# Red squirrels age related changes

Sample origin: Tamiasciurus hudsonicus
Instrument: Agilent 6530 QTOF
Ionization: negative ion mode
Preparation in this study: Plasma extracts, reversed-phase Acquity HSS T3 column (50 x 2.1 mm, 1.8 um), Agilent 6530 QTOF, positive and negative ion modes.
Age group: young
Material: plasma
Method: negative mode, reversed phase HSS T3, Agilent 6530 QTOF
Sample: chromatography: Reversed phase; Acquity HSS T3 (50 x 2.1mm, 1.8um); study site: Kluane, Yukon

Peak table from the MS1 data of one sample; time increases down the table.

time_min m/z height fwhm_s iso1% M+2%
1.56 143.035 1.6e3 8 - -
1.57 239.023 2.8e3 6 - -
1.57 359.099 2.6e3 5 - -
1.59 475.169 2.7e3 5 21 -
1.59 157.050 1.8e3 6 - -
1.59 172.061 1.8e3 5 - -
1.59 275.073 1.5e3 7 - -
1.60 113.021 3.5e3 6 - -
1.60 175.063 2.3e3 7 - -
1.60 157.046 1.5e3 6 - -
1.61 265.044 5.0e3 11 - -
1.61 226.074 2.1e3 10 - -
1.61 266.060 2.1e3 8 - -
1.61 279.043 1.7e3 5 - -
1.61 199.071 1.7e3 13 - -
1.61 361.106 1.6e3 9 - -
1.61 173.045 1.3e3 7 - -
1.62 188.048 4.2e3 10 - -
1.62 255.960 4.2e3 10 - -
1.62 174.077 4.2e3 11 - -
1.62 165.037 2.7e3 11 - -
1.62 310.149 2.1e3 9 - -
1.62 264.051 1.7e3 9 - -
1.62 462.241 1.6e3 5 - -
1.62 351.149 1.4e3 6 - -
1.62 318.067 1.4e3 9 - -
1.62 197.028 1.3e3 3 - -
1.62 147.065 9.0e3 14 9 -
1.62 159.030 6.3e3 6 - -
1.62 205.036 6.3e3 4 - -
1.62 283.163 4.1e3 5 18 -
1.62 250.037 2.6e3 7 - -
1.62 257.957 2.5e3 11 - -
1.62 183.036 1.5e3 7 - -
1.63 420.149 1.8e3 11 - -
1.63 218.066 1.6e3 6 - -
1.63 351.077 1.4e3 10 - -
1.64 145.053 3.5e3 8 - -
1.64 162.051 2.7e3 17 - -
1.66 216.907 1.7e3 7 - -
1.72 197.807 4.7e3 23 - -
1.72 128.054 2.6e3 11 - -
1.72 199.804 2.5e3 23 - -
1.72 229.901 1.6e3 8 - -
1.72 197.052 3.9e3 6 - -
1.72 259.814 1.9e3 11 - -
1.73 273.072 3.9e3 6 - -
1.73 187.026 2.8e3 11 - -
1.73 227.067 1.7e3 8 - -
1.74 255.822 5.6e3 44 - -
1.74 257.819 5.3e3 12 - -
1.74 227.904 2.5e3 11 - -
1.78 283.098 1.3e3 4 - -
1.81 302.066 1.7e3 10 - -
1.81 275.073 1.4e3 7 - -
1.82 312.094 1.6e3 8 - -
1.82 371.121 9.6e3 6 23 -
1.82 393.102 5.9e3 6 18 -
1.82 475.169 4.8e3 4 24 10
1.82 142.050 3.7e3 5 - -
1.82 219.078 2.8e3 10 - -
1.82 497.151 1.6e3 5 27 -
1.83 203.055 5.7e3 6 - -
1.86 326.035 1.8e3 9 - -
1.87 282.084 7.5e3 5 - -
1.87 357.102 4.4e3 10 17 -
1.87 625.122 2.7e3 5 30 -
1.87 803.233 1.8e3 3 50 -
1.87 825.217 7.7e3 4 37 12
1.87 593.113 7.2e3 5 26 41
1.87 550.165 5.3e3 4 24 -
1.87 615.095 5.0e3 6 24 35
1.87 847.201 4.1e3 4 49 -
1.87 655.103 3.6e3 6 32 -
1.87 571.131 3.5e3 4 - -
1.87 586.141 3.1e3 4 27 45
1.87 427.916 3.0e3 6 - -
1.87 429.912 2.5e3 7 19 36
1.87 677.086 2.2e3 8 - -
1.87 318.061 2.1e3 7 - -
1.87 573.127 1.9e3 4 - -
1.87 268.220 1.9e3 6 - -
1.87 818.247 1.8e3 4 40 -
1.87 572.142 1.8e3 4 - -
1.88 379.085 2.9e3 15 - -
1.88 428.127 2.6e3 6 - -
1.88 391.940 2.1e3 6 42 69
1.89 327.030 4.1e3 17 - -
1.89 397.032 1.8e3 8 - -
1.89 413.001 1.4e3 8 - -
1.89 393.016 1.4e3 12 - -
1.90 403.047 3.0e3 12 - -
1.91 197.056 4.7e3 7 - -
1.91 129.019 3.8e3 8 - -
1.92 259.816 2.0e3 14 - -
1.92 292.140 1.5e3 12 - -
1.92 160.044 7.2e3 6 - -
1.92 85.030 1.4e3 6 - -
1.93 197.807 4.0e3 13 - -
1.95 195.810 3.2e3 16 - -
1.95 213.889 1.8e3 23 24 82
1.95 210.040 1.8e3 4 - -
1.95 199.804 1.8e3 17 - -
1.96 302.893 1.3e3 3 - -
1.96 269.917 1.3e3 6 - -
1.97 191.018 1.4e3 5 - -
1.97 215.882 1.3e3 15 - -
1.98 164.946 4.2e3 20 - -
2.00 207.836 1.7e3 34 - -
2.02 157.012 2.6e3 35 - -
2.02 146.982 1.7e3 17 - -
2.02 160.060 2.1e3 4 - -
2.03 365.021 2.8e3 7 14 -
2.03 207.051 1.6e3 11 - -
2.06 205.839 2.1e3 34 - -
2.08 190.928 1.3e3 27 - -
2.12 131.035 6.2e3 5 9 -
2.12 203.056 5.8e3 5 - -
2.12 259.816 1.9e3 20 - -
2.13 213.038 1.8e3 5 - -
2.13 269.914 1.6e3 4 - -
2.13 203.008 1.4e3 6 - -
2.14 127.039 2.0e3 4 - -
2.14 269.917 1.5e3 4 - -
2.15 367.125 3.0e3 11 25 -
2.15 87.009 2.3e3 6 - -
2.16 265.028 1.4e3 4 - -
2.17 313.057 1.3e3 3 - -
2.18 177.024 1.5e3 5 - -
2.20 147.065 2.7e3 12 - -
2.20 129.019 1.7e3 5 - -
2.21 210.039 1.5e3 7 - -
2.22 133.050 1.5e3 13 - -
2.23 190.051 4.4e3 9 - -
2.24 275.065 2.9e3 9 - -
2.24 295.101 1.3e3 4 - -
2.24 174.992 1.3e3 4 - -
2.26 191.018 1.3e3 15 - -
2.27 185.042 2.2e3 6 - -
2.28 117.055 9.6e3 9 7 -
2.31 167.047 6.0e3 11 - -
2.33 172.999 3.2e3 14 - -
2.33 253.068 1.6e3 12 - -
2.33 190.927 1.5e3 13 - -
2.33 174.992 1.5e3 4 - -
2.34 183.027 6.6e3 13 9 -
2.34 234.989 1.6e3 9 - -
2.34 240.912 1.3e3 14 - -
2.37 283.069 1.8e3 4 - -
2.38 245.114 1.5e3 8 - -
2.42 277.085 1.4e3 5 - -
2.42 180.972 1.3e3 15 - -
2.43 174.956 3.8e3 36 - -
2.46 178.977 1.5e3 43 - -
2.47 197.022 2.0e3 5 - -
2.49 215.033 8.7e3 5 8 37
2.49 216.980 2.8e3 5 - -
2.50 289.944 4.8e3 5 - -
2.50 188.092 3.3e3 4 - -
2.50 445.119 2.9e3 6 - -
2.50 324.913 1.8e3 7 - -
2.50 292.140 1.6e3 3 - -
2.50 257.076 1.5e3 5 - -
2.50 310.001 1.5e3 10 - -
2.50 175.059 1.4e3 3 - -
2.50 326.911 1.3e3 7 - -
2.51 683.266 7.7e3 3 44 -
2.51 293.054 6.9e3 4 - -
2.51 564.193 6.8e3 3 32 -
2.51 291.940 4.0e3 4 - -
2.51 712.219 3.0e3 4 48 -
2.51 419.046 2.9e3 4 - -
2.51 224.028 2.9e3 9 - -
2.51 344.134 2.8e3 7 24 -
2.51 295.050 2.5e3 3 - -
2.51 300.046 2.4e3 9 - -
2.51 583.117 1.8e3 4 - -
2.51 120.996 1.7e3 5 - -
2.51 290.942 1.3e3 4 - -
2.52 303.079 1.5e3 6 - -
2.52 409.091 1.4e3 8 23 36
2.53 276.084 1.6e3 9 - -
2.53 429.075 1.5e3 8 39 -
2.54 166.077 2.5e3 7 - -
2.54 245.113 2.5e3 6 - -
2.55 284.017 2.9e3 9 - -
2.55 294.032 2.6e3 10 - -
2.55 200.048 2.4e3 8 20 45
2.56 265.118 1.7e3 8 - -
2.57 109.029 3.4e3 7 13 -
2.57 329.149 1.9e3 5 - -
2.57 222.030 8.4e3 9 14 -
2.57 260.059 4.1e3 8 - -
2.57 147.046 3.8e3 6 11 -
2.57 419.119 3.6e3 9 - -
2.57 413.102 2.6e3 7 30 -
2.57 376.047 2.3e3 6 25 -
2.57 237.065 1.8e3 11 - -
2.57 538.192 1.7e3 7 38 -
2.58 59.014 1.9e3 8 - -
